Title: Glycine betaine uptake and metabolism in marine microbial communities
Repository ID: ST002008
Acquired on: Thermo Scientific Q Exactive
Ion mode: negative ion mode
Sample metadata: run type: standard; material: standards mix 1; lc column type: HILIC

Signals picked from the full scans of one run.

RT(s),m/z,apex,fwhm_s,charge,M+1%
244,134.0350,3.1e5,6,-,-
244,148.0507,2.6e5,7,-,-
244,136.0506,2.6e5,5,-,-
244,163.0617,2.5e5,5,-,-
244,560.8761,1.4e5,13,-,-
245,65.0134,3.3e5,9,-,-
245,115.0390,2.4e5,23,-,-
245,95.0240,1.3e5,6,-,-
245,201.0876,1.1e5,14,-,-
246,60.8695,7.1e5,17,-,-
246,92.0494,1.8e5,18,-,-
249,336.3276,1.3e5,9,-,-
249,141.0005,1.2e5,9,-,-
250,61.0270,3.4e5,38,-,-
250,60.9577,1.9e5,8,-,-
250,99.9247,1.1e5,11,-,-
251,60.9474,3.7e5,91,-,-
251,325.1846,1.4e5,7,-,-
252,61.0174,5.4e5,29,-,-
253,73.0283,5.5e5,48,-,-
253,227.8901,2.3e5,39,-,-
254,239.1065,8.8e4,11,-,-
254,171.1021,7.7e4,6,-,-
256,74.0235,4.2e5,34,-,-
256,61.0097,1.6e5,13,-,-
256,281.2486,8.7e4,18,-,-
257,71.0126,7.0e5,36,-,-
257,89.0232,1.3e5,13,-,-
257,72.0079,1.1e5,18,-,-
258,61.0035,4.1e5,9,-,-
259,92.0242,8.1e5,3,-,-
259,145.0511,7.5e5,3,-,-
259,82.0286,6.4e5,4,-,-
259,68.0130,5.9e5,7,-,-
259,133.0510,4.5e5,8,-,-
259,123.0553,4.4e5,7,-,-
259,124.0506,3.8e5,7,-,-
259,99.0189,3.5e5,5,-,-
259,159.0667,3.2e5,7,-,-
259,111.0553,3.2e5,8,-,-
259,134.0350,3.0e5,4,-,-
259,138.0663,2.5e5,10,-,-
259,97.0396,1.6e5,9,-,-
260,132.0557,8.4e5,4,-,-
260,163.0617,6.7e5,7,-,-
260,121.0508,5.9e5,6,-,-
260,120.0557,5.9e5,4,-,-
260,148.0506,5.7e5,7,-,-
260,114.9350,5.7e5,4,-,-
260,136.0506,5.3e5,5,-,-
260,81.0446,4.9e5,7,-,-
260,150.0664,4.1e5,5,-,-
260,157.0512,4.0e5,6,-,-
260,171.0668,3.9e5,7,-,-
260,147.0667,3.2e5,11,-,-
260,186.0780,3.2e5,7,-,-
260,118.0400,3.2e5,12,-,-
260,105.0447,3.2e5,6,-,-
260,110.0348,2.9e5,8,-,-
260,95.0239,2.9e5,13,-,-
260,162.0665,2.8e5,8,-,-
260,144.0558,2.1e5,6,-,-
260,61.0430,1.3e5,7,-,-
261,157.0115,9.1e4,11,-,-
262,560.8761,2.3e5,10,-,-
262,87.0191,9.5e4,8,-,-
263,60.8695,5.5e5,8,-,-
264,249.9702,3.6e5,126,-,-
264,239.1128,9.5e4,53,-,-
265,152.0321,9.9e4,20,-,-
266,61.0059,1.6e5,7,-,-
268,131.0533,3.0e5,30,-,-
268,134.0462,7.7e4,9,-,-
268,88.0028,1.8e5,34,-,-
269,114.9351,7.2e5,7,-,-
269,336.3275,1.8e5,27,-,-
271,129.0911,1.8e5,217,-,-
271,61.0430,1.2e5,12,-,-
272,60.8696,6.3e5,11,-,-
272,194.9054,3.6e5,15,-,-
273,96.9589,1.9e5,28,-,-
274,102.0549,1.4e5,26,-,-
275,61.0270,3.3e5,35,-,-
275,227.2015,1.9e5,96,-,-
276,80.0105,1.9e5,77,-,-
277,114.9351,7.6e5,10,-,-
278,60.8696,7.3e5,11,-,-
278,82.0286,4.1e5,14,-,-
278,284.2679,3.3e5,169,-,-
278,131.0352,2.2e5,7,-,-
278,560.8762,1.8e5,17,-,-
279,210.0592,3.1e5,7,-,-
279,227.8865,2.3e5,56,-,-
280,61.0023,6.6e5,6,-,-
280,95.9790,2.6e5,66,-,-
281,105.0446,2.1e5,9,-,-
282,100.0393,1.3e5,21,-,-
283,239.1400,1.7e5,26,-,-
283,154.0865,1.7e5,44,-,-
283,111.0189,1.2e5,18,-,-
